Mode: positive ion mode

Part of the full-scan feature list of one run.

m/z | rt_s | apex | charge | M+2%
501.400 | 1003 | 1.1e2 | - | -
377.289 | 1003 | 1.0e2 | - | -
648.623 | 1003 | 9.9e1 | - | -
113.132 | 1003 | 4.5e1 | - | -
590.555 | 1004 | 1.4e2 | - | -
535.479 | 1004 | 1.3e2 | - | -
545.456 | 1004 | 1.3e2 | - | -
504.437 | 1004 | 8.4e1 | - | -
705.520 | 1004 | 8.3e1 | - | -
653.542 | 1004 | 7.8e1 | - | -
395.326 | 1004 | 7.4e1 | - | -
610.617 | 1004 | 7.3e1 | - | -
702.672 | 1004 | 5.6e1 | - | -
747.562 | 1004 | 5.5e1 | - | -
513.504 | 1004 | 3.8e1 | - | -
546.475 | 1004 | 1.3e2 | - | -
467.412 | 1004 | 1.2e2 | - | -
568.578 | 1004 | 1.1e2 | - | -
711.603 | 1004 | 5.4e1 | - | -
378.301 | 1004 | 4.8e1 | - | -
383.328 | 1004 | 4.3e1 | - | -
541.549 | 1004 | 3.9e1 | - | -
646.598 | 1005 | 1.1e2 | - | -
478.413 | 1005 | 9.4e1 | - | -
497.463 | 1005 | 8.7e1 | - | -
502.408 | 1005 | 7.6e1 | - | -
707.497 | 1005 | 6.4e1 | - | -
760.568 | 1005 | 5.2e1 | - | -
547.470 | 1005 | 1.4e2 | - | -
543.445 | 1005 | 1.3e2 | - | -
628.526 | 1005 | 1.3e2 | - | -
587.492 | 1005 | 1.2e2 | - | -
369.310 | 1005 | 9.3e1 | - | -
673.552 | 1005 | 7.5e1 | - | -
409.346 | 1005 | 5.1e1 | - | -
832.632 | 1005 | 4.9e1 | - | -
484.484 | 1005 | 4.8e1 | - | -
782.659 | 1005 | 3.9e1 | - | -
551.497 | 1006 | 1.3e2 | - | -
473.364 | 1006 | 1.3e2 | - | -
598.510 | 1006 | 1.2e2 | - | -
508.472 | 1006 | 1.2e2 | - | -
582.578 | 1006 | 1.2e2 | - | -
498.488 | 1006 | 8.7e1 | - | -
471.374 | 1006 | 7.8e1 | - | -
382.320 | 1006 | 5.2e1 | - | -
430.327 | 1006 | 3.7e1 | - | -
357.261 | 1006 | 1.4e2 | - | -
530.438 | 1006 | 1.0e2 | - | -
544.454 | 1006 | 8.9e1 | - | -
664.645 | 1006 | 8.6e1 | - | -
471.361 | 1006 | 7.3e1 | - | -
742.641 | 1006 | 7.0e1 | - | -
926.260 | 1006 | 4.1e1 | - | -
373.233 | 1006 | 3.4e1 | - | -
501.396 | 1007 | 1.3e2 | - | -
565.535 | 1007 | 1.2e2 | - | -
466.408 | 1007 | 1.1e2 | - | -
714.590 | 1007 | 8.9e1 | - | -
497.471 | 1007 | 8.8e1 | - | -
712.611 | 1007 | 8.4e1 | - | -
746.559 | 1007 | 8.2e1 | - | -
650.644 | 1007 | 7.8e1 | - | -
434.361 | 1007 | 6.2e1 | - | -
470.450 | 1007 | 5.8e1 | - | -
719.544 | 1007 | 5.5e1 | - | -
378.291 | 1007 | 4.0e1 | - | -
602.540 | 1007 | 1.4e2 | - | -
634.600 | 1007 | 1.4e2 | - | -
452.393 | 1007 | 1.2e2 | - | -
632.595 | 1007 | 1.1e2 | - | -
567.549 | 1007 | 1.0e2 | - | -
462.388 | 1007 | 7.4e1 | - | -
683.562 | 1007 | 7.0e1 | - | -
831.631 | 1007 | 3.8e1 | - | -
615.497 | 1008 | 1.4e2 | - | -
569.462 | 1008 | 1.4e2 | - | -
584.478 | 1008 | 1.1e2 | - | -
439.386 | 1008 | 9.9e1 | - | -
540.439 | 1008 | 9.8e1 | - | -
512.500 | 1008 | 9.5e1 | - | -
662.640 | 1008 | 8.9e1 | - | -
654.564 | 1008 | 6.9e1 | - | -
615.164 | 1008 | 6.1e1 | - | -
927.250 | 1008 | 3.8e1 | - | -
654.208 | 1008 | 3.8e1 | - | -
802.612 | 1008 | 3.6e1 | - | -
477.404 | 1008 | 1.3e2 | - | -
746.573 | 1008 | 8.8e1 | - | -
490.416 | 1008 | 8.7e1 | - | -
711.582 | 1008 | 6.4e1 | - | -
663.465 | 1008 | 6.3e1 | - | -
924.262 | 1008 | 5.8e1 | 1 | -
479.412 | 1009 | 1.5e2 | - | -
381.312 | 1009 | 1.0e2 | - | -
405.312 | 1009 | 9.7e1 | - | -
744.577 | 1009 | 9.2e1 | - | -
411.359 | 1009 | 8.1e1 | - | -
313.234 | 1009 | 6.3e1 | - | -
627.193 | 1009 | 6.0e1 | - | -
